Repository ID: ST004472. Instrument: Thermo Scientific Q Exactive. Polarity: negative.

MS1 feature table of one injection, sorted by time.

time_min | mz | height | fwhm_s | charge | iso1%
2.75 | 259.969 | 1.1e5 | 5 | - | -
2.76 | 585.509 | 6.2e5 | 9 | - | -
2.76 | 509.122 | 5.4e5 | 5 | - | -
2.76 | 723.594 | 4.9e5 | 4 | 1 | 68
2.76 | 100.737 | 4.0e5 | 8 | - | -
2.76 | 431.338 | 4.0e5 | 6 | - | -
2.76 | 283.114 | 3.7e5 | 2 | - | -
2.76 | 233.012 | 3.4e5 | 5 | - | -
2.76 | 190.014 | 2.8e5 | 3 | - | -
2.76 | 453.175 | 2.6e5 | 4 | - | -
2.76 | 315.254 | 2.3e5 | 8 | - | -
2.76 | 357.264 | 2.1e5 | 5 | - | -
2.76 | 289.101 | 1.4e5 | 2 | - | -
2.76 | 687.578 | 8.5e5 | 5 | 1 | 58
2.76 | 668.535 | 7.3e5 | 4 | 1 | 41
2.76 | 325.183 | 6.6e5 | 5 | - | -
2.76 | 401.291 | 4.8e5 | 4 | - | -
2.76 | 616.223 | 4.6e5 | 3 | - | -
2.76 | 154.014 | 3.3e5 | 6 | - | -
2.76 | 335.151 | 3.1e5 | 2 | - | -
2.76 | 463.306 | 2.9e5 | 5 | - | -
2.76 | 312.171 | 1.4e5 | 6 | - | -
2.77 | 530.278 | 8.0e5 | 4 | - | -
2.77 | 267.090 | 5.4e5 | 28 | - | -
2.77 | 337.167 | 3.9e5 | 2 | - | -
2.77 | 305.096 | 3.9e5 | 3 | - | -
2.77 | 171.012 | 2.7e5 | 4 | - | -
2.77 | 515.303 | 2.4e5 | 4 | - | -
2.77 | 313.239 | 1.4e5 | 4 | - | -
2.77 | 115.920 | 9.7e5 | 7 | - | -
2.77 | 659.547 | 9.2e5 | 5 | 1 | 38
2.77 | 652.294 | 4.2e5 | 4 | - | -
2.77 | 503.207 | 3.6e5 | 3 | - | -
2.77 | 412.343 | 3.4e5 | 4 | - | -
2.77 | 167.035 | 3.2e5 | 3 | - | -
2.77 | 599.245 | 2.6e5 | 3 | - | -
2.77 | 848.382 | 2.2e5 | 4 | - | -
2.77 | 238.018 | 1.3e5 | 2 | - | -
2.77 | 99.926 | 1.1e5 | 4 | - | -
2.78 | 594.240 | 8.2e5 | 5 | - | -
2.78 | 371.281 | 6.8e5 | 5 | - | -
2.78 | 297.614 | 6.7e5 | 4 | - | -
2.78 | 112.955 | 6.2e5 | 9 | - | -
2.78 | 547.294 | 6.1e5 | 6 | - | -
2.78 | 666.535 | 6.0e5 | 4 | - | -
2.78 | 223.134 | 5.7e5 | 4 | - | -
2.78 | 556.331 | 4.7e5 | 4 | - | -
2.78 | 357.207 | 4.6e5 | 4 | - | -
2.78 | 107.050 | 4.0e5 | 7 | - | -
2.78 | 130.944 | 3.7e5 | 7 | - | -
2.78 | 423.686 | 3.6e5 | 4 | - | -
2.78 | 480.307 | 3.6e5 | 2 | - | -
2.78 | 233.154 | 2.8e5 | 2 | - | -
2.78 | 865.500 | 2.8e5 | 1 | - | -
2.78 | 188.075 | 2.7e5 | 3 | - | -
2.78 | 344.157 | 2.5e5 | 2 | - | -
2.78 | 180.038 | 2.5e5 | 4 | - | -
2.78 | 177.040 | 1.1e5 | 5 | - | -
2.78 | 93.034 | 7.6e5 | 6 | - | -
2.78 | 373.258 | 6.3e5 | 6 | - | -
2.78 | 349.203 | 2.0e5 | 6 | - | -
2.79 | 136.991 | 2.1e5 | 1 | - | -
2.79 | 297.243 | 8.1e5 | 5 | 1 | 25
2.79 | 137.024 | 5.7e5 | 6 | - | -
2.79 | 330.273 | 3.6e5 | 3 | - | -
2.79 | 419.244 | 2.0e5 | 1 | - | -
2.79 | 335.222 | 1.9e5 | 3 | - | -
2.79 | 285.207 | 1.2e5 | 3 | - | -
2.79 | 218.985 | 1.1e5 | 5 | - | -
2.80 | 250.019 | 5.2e5 | 8 | - | -
2.80 | 183.066 | 5.2e5 | 11 | - | -
2.80 | 451.305 | 4.7e5 | 6 | - | -
2.80 | 407.257 | 4.4e5 | 3 | - | -
2.80 | 298.116 | 2.6e5 | 2 | - | -
2.80 | 595.243 | 2.5e5 | 2 | - | -
2.80 | 97.450 | 2.5e5 | 5 | - | -
2.80 | 373.278 | 2.4e5 | 2 | - | -
2.80 | 275.045 | 2.4e5 | 2 | - | -
2.80 | 279.029 | 2.2e5 | 8 | - | -
2.80 | 329.190 | 5.4e5 | 4 | - | -
2.80 | 80.893 | 4.5e5 | 4 | - | -
2.80 | 459.368 | 2.6e5 | 5 | - | -
2.80 | 351.146 | 2.3e5 | 2 | - | -
2.80 | 124.991 | 2.1e5 | 3 | - | -
2.80 | 548.296 | 2.0e5 | 2 | - | -
2.80 | 391.046 | 1.8e5 | 2 | - | -
2.81 | 155.107 | 2.9e5 | 3 | - | -
2.81 | 227.201 | 8.9e5 | 8 | 1 | 22
2.81 | 453.203 | 5.1e5 | 4 | - | -
2.81 | 283.414 | 2.0e5 | 2 | - | -
2.81 | 403.190 | 1.8e5 | 3 | - | -
2.81 | 198.113 | 1.5e5 | 3 | - | -
2.81 | 243.992 | 1.2e5 | 4 | - | -
2.82 | 390.054 | 8.1e5 | 3 | - | -
2.82 | 429.195 | 4.3e5 | 8 | - | -
2.82 | 255.105 | 3.3e5 | 3 | - | -
2.82 | 415.139 | 3.0e5 | 7 | - | -
2.82 | 550.245 | 1.9e5 | 2 | - | -
2.82 | 108.021 | 1.7e5 | 3 | - | -
2.82 | 473.548 | 1.5e5 | 3 | - | -
2.82 | 129.092 | 9.3e5 | 6 | - | -
2.82 | 313.119 | 5.5e5 | 6 | - | -
2.82 | 451.205 | 5.3e5 | 5 | - | -
2.82 | 96.960 | 4.4e5 | 3 | - | -
2.82 | 771.504 | 2.9e5 | 2 | 1 | 59
2.82 | 299.259 | 2.4e5 | 5 | - | -
2.82 | 371.065 | 2.3e5 | 2 | - | -
2.82 | 133.066 | 1.7e5 | 2 | - | -
2.82 | 201.113 | 1.7e5 | 5 | - | -
2.83 | 279.123 | 8.9e5 | 5 | 1 | 19
2.83 | 449.174 | 6.2e5 | 4 | 1 | 30
2.83 | 333.228 | 4.8e5 | 6 | - | -
2.83 | 493.122 | 4.7e5 | 4 | 1 | 30
2.83 | 743.472 | 4.4e5 | 5 | 1 | 58
2.83 | 199.134 | 2.1e5 | 4 | - | -
2.83 | 404.274 | 1.8e5 | 4 | - | -
2.83 | 175.024 | 4.8e5 | 5 | - | -
2.83 | 80.894 | 3.0e5 | 3 | - | -
2.83 | 577.374 | 2.3e5 | 10 | - | -
2.83 | 137.986 | 2.2e5 | 6 | - | -
2.83 | 113.024 | 1.9e5 | 5 | - | -
2.83 | 172.958 | 1.9e5 | 6 | - | -
2.83 | 239.129 | 1.9e5 | 5 | - | -
2.83 | 120.016 | 1.5e5 | 11 | - | -
2.83 | 547.080 | 1.5e5 | 2 | - | -
2.83 | 118.030 | 1.5e5 | 6 | - | -
2.84 | 488.247 | 8.0e5 | 6 | 1 | 33
2.84 | 461.347 | 5.8e5 | 5 | - | -
2.84 | 264.625 | 4.7e5 | 4 | - | -
2.84 | 457.186 | 2.9e5 | 4 | - | -
2.84 | 476.227 | 1.8e5 | 3 | - | -
2.84 | 568.173 | 1.7e5 | 1 | - | -
2.84 | 479.229 | 1.6e5 | 5 | - | -
2.84 | 470.728 | 1.5e5 | 3 | - | -
2.84 | 230.996 | 1.5e5 | 2 | - | -
2.84 | 331.264 | 1.1e5 | 7 | - | -
2.84 | 453.221 | 3.7e5 | 5 | - | -
2.84 | 447.062 | 3.3e5 | 7 | - | -
2.84 | 373.296 | 2.6e5 | 4 | - | -
2.84 | 277.155 | 1.9e5 | 4 | - | -
2.84 | 455.315 | 1.7e5 | 3 | - | -
2.84 | 483.252 | 1.3e5 | 3 | - | -
2.85 | 403.269 | 6.2e5 | 5 | - | -
2.85 | 260.034 | 3.8e5 | 5 | - | -
2.85 | 165.055 | 1.9e5 | 3 | - | -
2.85 | 283.155 | 1.8e5 | 5 | - | -
2.85 | 570.170 | 1.7e5 | 2 | - | -
2.85 | 379.015 | 1.4e5 | 3 | - | -
2.85 | 347.243 | 1.3e5 | 3 | - | -
2.85 | 455.220 | 4.3e5 | 3 | - | -
2.85 | 135.971 | 4.2e5 | 13 | - | -
2.85 | 85.029 | 3.2e5 | 14 | - | -
2.85 | 465.103 | 2.7e5 | 4 | - | -
2.85 | 505.187 | 2.4e5 | 4 | - | -
2.85 | 157.050 | 1.9e5 | 9 | - | -
2.85 | 448.064 | 1.7e5 | 2 | - | -
2.85 | 221.104 | 1.6e5 | 6 | - | -
2.85 | 479.337 | 1.5e5 | 4 | - | -
2.85 | 356.157 | 1.4e5 | 2 | - | -
2.85 | 84.009 | 1.2e5 | 4 | - | -
2.85 | 269.212 | 1.2e5 | 4 | - | -
2.86 | 227.129 | 2.5e5 | 6 | - | -
2.86 | 533.217 | 2.4e5 | 5 | - | -
2.86 | 459.201 | 2.1e5 | 5 | - | -
2.86 | 116.050 | 1.9e5 | 6 | - | -
2.86 | 300.987 | 1.4e5 | 2 | - | -
2.86 | 215.165 | 1.4e5 | 3 | - | -
2.86 | 131.071 | 1.2e5 | 7 | - | -
2.86 | 385.178 | 1.1e5 | 2 | - | -
2.86 | 428.337 | 1.1e5 | 4 | - | -
2.86 | 265.074 | 7.2e5 | 38 | - | -
2.86 | 490.263 | 5.4e5 | 7 | 1 | 32
2.86 | 478.226 | 4.5e5 | 6 | - | -
2.86 | 264.631 | 3.8e5 | 5 | - | -
2.86 | 162.056 | 2.4e5 | 5 | - | -
2.86 | 492.278 | 2.3e5 | 5 | - | -
2.86 | 140.035 | 2.2e5 | 25 | - | -
2.86 | 264.073 | 1.7e5 | 4 | - | -
2.86 | 485.248 | 1.7e5 | 4 | - | -
2.86 | 145.087 | 1.5e5 | 5 | - | -
2.86 | 255.367 | 1.5e5 | 2 | - | -
2.86 | 363.146 | 1.3e5 | 3 | - | -
2.86 | 449.219 | 1.3e5 | 4 | - | -
2.86 | 193.123 | 1.2e5 | 4 | - | -
2.86 | 626.387 | 1.2e5 | 2 | - | -
2.86 | 112.985 | 1.1e5 | 8 | - | -
2.86 | 419.244 | 1.1e5 | 1 | - | -
2.87 | 462.232 | 3.8e5 | 7 | - | -
2.87 | 76.970 | 3.7e5 | 10 | - | -
2.87 | 464.247 | 2.6e5 | 8 | - | -
2.87 | 136.040 | 2.4e5 | 7 | - | -
2.87 | 461.220 | 2.2e5 | 3 | - | -
2.87 | 467.103 | 2.2e5 | 3 | - | -
2.87 | 445.317 | 2.0e5 | 5 | - | -
2.87 | 140.919 | 1.8e5 | 6 | - | -
2.87 | 169.087 | 1.7e5 | 12 | - | -
2.87 | 926.471 | 1.7e5 | 2 | 1 | 70
2.87 | 209.118 | 1.3e5 | 6 | - | -
2.87 | 682.380 | 1.3e5 | 5 | - | -
2.87 | 156.001 | 1.2e5 | 7 | - | -
2.87 | 284.991 | 1.1e5 | 2 | - | -
2.87 | 174.059 | 3.9e5 | 5 | - | -
2.87 | 180.842 | 2.8e5 | 4 | - | -
2.87 | 149.060 | 1.4e5 | 6 | - | -
2.87 | 95.980 | 1.4e5 | 6 | - | -
2.87 | 302.220 | 1.2e5 | 5 | - | -
2.87 | 421.260 | 1.1e5 | 5 | - | -
2.88 | 186.103 | 4.8e5 | 10 | - | -
2.88 | 448.217 | 3.8e5 | 6 | - | -
2.88 | 361.223 | 2.2e5 | 6 | - | -
2.88 | 361.187 | 1.2e5 | 2 | - | -
2.88 | 315.145 | 1.1e5 | 4 | - | -
2.88 | 313.238 | 5.4e5 | 5 | - | -
2.88 | 468.159 | 3.2e5 | 9 | - | -
2.88 | 178.844 | 2.8e5 | 4 | - | -
2.88 | 255.009 | 2.4e5 | 5 | - | -
2.88 | 113.061 | 1.8e5 | 7 | - | -
2.88 | 327.181 | 1.8e5 | 7 | - | -
2.88 | 340.184 | 1.8e5 | 2 | - | -
2.88 | 297.170 | 1.8e5 | 8 | - | -
2.88 | 352.212 | 1.5e5 | 2 | - | -
2.88 | 343.131 | 1.4e5 | 3 | - | -
2.88 | 331.191 | 1.4e5 | 5 | - | -
2.88 | 241.217 | 1.4e5 | 9 | - | -
2.88 | 511.896 | 1.3e5 | 4 | - | -
2.88 | 353.233 | 1.3e5 | 10 | - | -
2.88 | 365.196 | 1.2e5 | 8 | - | -
2.88 | 270.207 | 1.2e5 | 2 | - | -
2.88 | 448.174 | 1.2e5 | 2 | - | -
2.89 | 373.045 | 8.6e5 | 7 | 1 | 30
2.89 | 514.657 | 6.3e5 | 2 | - | -
2.89 | 100.004 | 5.4e5 | 7 | - | -
2.89 | 149.009 | 5.2e5 | 5 | - | -
2.89 | 460.216 | 4.4e5 | 6 | - | -
2.89 | 166.040 | 4.0e5 | 5 | - | -
2.89 | 351.218 | 3.5e5 | 8 | - | -
2.89 | 574.268 | 3.2e5 | 5 | - | -
2.89 | 151.040 | 3.0e5 | 8 | - | -
2.89 | 185.118 | 2.5e5 | 4 | - | -
2.89 | 226.061 | 2.2e5 | 4 | - | -
2.89 | 333.207 | 1.8e5 | 5 | - | -
2.89 | 155.071 | 1.8e5 | 10 | - | -
2.89 | 213.077 | 1.5e5 | 4 | - | -
2.89 | 512.638 | 1.4e5 | 2 | - | -
2.89 | 265.144 | 1.3e5 | 5 | - | -
2.89 | 923.504 | 6.8e5 | 5 | 1 | 53
2.89 | 513.910 | 6.0e5 | 5 | 1 | 28
2.89 | 270.617 | 5.7e5 | 6 | 2 | 41
2.89 | 681.377 | 3.8e5 | 5 | - | -
2.89 | 159.064 | 2.6e5 | 8 | - | -
2.89 | 211.097 | 1.9e5 | 6 | - | -
2.89 | 185.082 | 1.9e5 | 9 | - | -
2.89 | 463.234 | 1.6e5 | 3 | - | -
2.89 | 223.097 | 1.4e5 | 6 | - | -
2.89 | 187.097 | 1.4e5 | 10 | - | -
2.89 | 173.118 | 1.3e5 | 7 | - | -
2.89 | 301.005 | 1.1e5 | 4 | - | -
2.89 | 293.139 | 1.1e5 | 4 | - | -
2.89 | 99.926 | 1.1e5 | 3 | - | -
2.89 | 436.292 | 1.1e5 | 4 | - | -
2.89 | 336.160 | 1.1e5 | 3 | - | -
2.89 | 263.128 | 1.1e5 | 3 | - | -
2.90 | 513.920 | 4.5e5 | 2 | - | -
2.90 | 405.286 | 4.2e5 | 5 | - | -
2.90 | 704.295 | 3.1e5 | 4 | - | -
2.90 | 462.195 | 2.0e5 | 5 | - | -
2.90 | 241.108 | 1.8e5 | 11 | - | -
2.90 | 447.204 | 1.8e5 | 4 | - | -
2.90 | 515.669 | 1.4e5 | 4 | - | -
2.90 | 448.240 | 1.2e5 | 5 | - | -
2.90 | 169.050 | 1.2e5 | 6 | - | -
2.90 | 271.155 | 1.1e5 | 2 | - | -
2.90 | 201.077 | 1.1e5 | 10 | - | -
2.90 | 217.012 | 1.1e5 | 15 | - | -
2.90 | 514.648 | 5.0e5 | 2 | 1 | 31
2.90 | 142.917 | 2.2e5 | 6 | - | -
2.90 | 213.113 | 1.3e5 | 6 | - | -
2.90 | 171.066 | 1.2e5 | 10 | - | -
2.90 | 345.165 | 1.1e5 | 5 | - | -
2.90 | 203.092 | 1.1e5 | 8 | - | -
2.90 | 810.527 | 1.1e5 | 2 | - | -
2.90 | 511.263 | 1.1e5 | 2 | - | -
2.91 | 271.625 | 6.9e5 | 6 | 2 | 34
2.91 | 171.102 | 6.3e5 | 7 | - | -
2.91 | 199.097 | 1.5e5 | 7 | - | -
2.91 | 184.025 | 1.3e5 | 19 | - | -
2.91 | 575.272 | 1.2e5 | 3 | - | -
2.91 | 178.027 | 1.1e5 | 4 | - | -
2.91 | 157.040 | 1.5e5 | 3 | - | -
2.91 | 281.139 | 1.3e5 | 7 | - | -
2.92 | 241.039 | 6.3e5 | 3 | - | -
2.92 | 479.373 | 5.0e5 | 3 | 1 | 30
2.92 | 260.104 | 4.4e5 | 5 | - | -
2.92 | 209.045 | 4.2e5 | 6 | - | -
2.92 | 514.667 | 3.4e5 | 3 | - | -
2.92 | 224.027 | 3.1e5 | 4 | - | -
2.92 | 225.025 | 2.0e5 | 5 | - | -
2.92 | 287.150 | 1.6e5 | 5 | - | -
2.92 | 215.092 | 1.4e5 | 8 | - | -
2.92 | 535.196 | 1.4e5 | 4 | - | -
2.92 | 397.114 | 1.3e5 | 4 | - | -
2.92 | 406.288 | 1.3e5 | 2 | - | -
2.92 | 483.232 | 1.2e5 | 3 | - | -
2.92 | 485.230 | 1.2e5 | 2 | - | -
2.92 | 338.120 | 1.1e5 | 3 | - | -
2.92 | 267.160 | 1.1e5 | 6 | - | -
2.92 | 885.548 | 5.9e5 | 4 | 1 | 54
2.92 | 883.532 | 2.1e5 | 4 | 1 | 49
2.92 | 282.252 | 2.0e5 | 10 | - | -
2.92 | 806.497 | 1.6e5 | 4 | - | -
2.92 | 434.200 | 1.3e5 | 6 | - | -
2.92 | 243.171 | 1.2e5 | 4 | - | -
2.92 | 191.107 | 1.2e5 | 8 | - | -
2.92 | 301.060 | 1.2e5 | 2 | - | -
2.92 | 242.038 | 1.1e5 | 2 | - | -
2.93 | 436.216 | 2.7e5 | 5 | - | -
2.93 | 183.102 | 1.5e5 | 7 | - | -
2.93 | 311.223 | 1.4e5 | 5 | - | -
2.93 | 330.252 | 1.1e5 | 4 | - | -
2.93 | 239.092 | 1.1e5 | 3 | - | -
2.93 | 857.517 | 3.7e5 | 3 | 1 | 54
2.93 | 135.045 | 3.5e5 | 8 | - | -
2.93 | 762.507 | 2.6e5 | 3 | 1 | 38
2.93 | 409.272 | 2.2e5 | 4 | - | -
2.93 | 365.015 | 1.8e5 | 3 | - | -
2.93 | 347.207 | 1.4e5 | 7 | - | -
2.93 | 738.507 | 1.3e5 | 3 | - | -
2.93 | 427.031 | 1.2e5 | 2 | - | -
2.93 | 97.066 | 1.1e5 | 9 | - | -
2.93 | 243.123 | 1.1e5 | 11 | - | -
2.94 | 206.082 | 3.5e5 | 5 | - | -
2.94 | 449.173 | 2.9e5 | 3 | 1 | 31
2.94 | 300.026 | 1.1e5 | 5 | - | -
2.94 | 412.217 | 5.1e5 | 4 | 1 | 31
2.94 | 467.314 | 3.7e5 | 3 | 1 | 39
2.94 | 146.024 | 3.1e5 | 5 | - | -
2.94 | 339.145 | 2.9e5 | 5 | - | -
2.94 | 277.015 | 2.4e5 | 3 | - | -
2.94 | 421.155 | 1.7e5 | 3 | - | -
2.94 | 437.267 | 1.5e5 | 6 | - | -
2.94 | 279.012 | 1.2e5 | 3 | - | -
2.94 | 267.114 | 1.1e5 | 3 | - | -
2.95 | 166.062 | 2.2e5 | 7 | - | -
2.95 | 333.192 | 1.5e5 | 8 | - | -
2.95 | 99.045 | 1.5e5 | 11 | - | -
2.95 | 303.137 | 1.1e5 | 2 | - | -
2.96 | 299.026 | 6.5e5 | 4 | - | -
2.96 | 408.185 | 5.2e5 | 5 | 1 | 21
2.96 | 345.087 | 3.6e5 | 12 | - | -
2.96 | 337.215 | 1.9e5 | 3 | - | -
2.96 | 354.134 | 1.9e5 | 2 | - | -
2.96 | 504.242 | 1.9e5 | 4 | - | -
2.96 | 400.180 | 1.8e5 | 4 | - | -
2.96 | 160.043 | 1.6e5 | 5 | - | -
2.96 | 332.151 | 1.3e5 | 2 | - | -
2.96 | 185.154 | 1.2e5 | 84 | - | -
2.96 | 162.023 | 1.1e5 | 7 | - | -
2.96 | 192.066 | 9.6e5 | 5 | 1 | 12
2.96 | 556.352 | 7.3e5 | 5 | - | -
2.96 | 331.142 | 5.0e5 | 3 | 2 | 36
2.96 | 531.282 | 4.7e5 | 5 | - | -
2.96 | 526.294 | 3.2e5 | 5 | - | -
2.96 | 596.291 | 2.3e5 | 5 | - | -
2.96 | 645.304 | 2.3e5 | 5 | - | -
2.96 | 384.185 | 2.1e5 | 4 | - | -
2.96 | 622.307 | 1.6e5 | 5 | - | -
2.96 | 454.227 | 1.5e5 | 4 | - | -
2.96 | 889.577 | 1.4e5 | 6 | - | -
2.96 | 228.044 | 1.4e5 | 6 | - | -
2.96 | 231.124 | 1.3e5 | 4 | - | -
2.96 | 403.234 | 1.3e5 | 6 | - | -
2.96 | 951.543 | 1.3e5 | 5 | - | -
2.96 | 309.207 | 1.2e5 | 3 | - | -
2.96 | 917.539 | 1.1e5 | 2 | - | -
2.96 | 460.270 | 1.1e5 | 2 | - | -
2.97 | 101.061 | 5.4e5 | 198 | - | -
2.97 | 285.207 | 5.2e5 | 4 | - | -
2.97 | 353.013 | 4.5e5 | 4 | 1 | 19
2.97 | 319.176 | 3.9e5 | 5 | - | -
2.97 | 367.213 | 2.2e5 | 6 | - | -
2.97 | 299.186 | 2.2e5 | 5 | - | -
2.97 | 605.365 | 2.0e5 | 5 | - | -
2.97 | 194.057 | 1.8e5 | 5 | - | -
2.97 | 644.292 | 1.7e5 | 5 | - | -
2.97 | 513.664 | 1.7e5 | 6 | - | -
2.97 | 241.030 | 1.6e5 | 4 | - | -
2.97 | 838.559 | 1.5e5 | 10 | - | -
2.97 | 552.330 | 1.5e5 | 5 | - | -
2.97 | 278.153 | 1.4e5 | 3 | - | -
2.97 | 342.134 | 1.4e5 | 4 | - | -
2.97 | 229.144 | 1.3e5 | 6 | - | -
2.97 | 369.228 | 1.3e5 | 6 | - | -
2.97 | 305.160 | 7.1e5 | 5 | 1 | 17
2.97 | 628.362 | 4.6e5 | 6 | 1 | 33
2.97 | 200.050 | 2.0e5 | 7 | - | -
2.97 | 331.176 | 2.0e5 | 4 | - | -
2.97 | 159.066 | 1.6e5 | 7 | - | -
2.97 | 341.137 | 1.4e5 | 4 | - | -
2.97 | 283.050 | 1.3e5 | 7 | - | -
2.97 | 652.383 | 1.2e5 | 6 | - | -
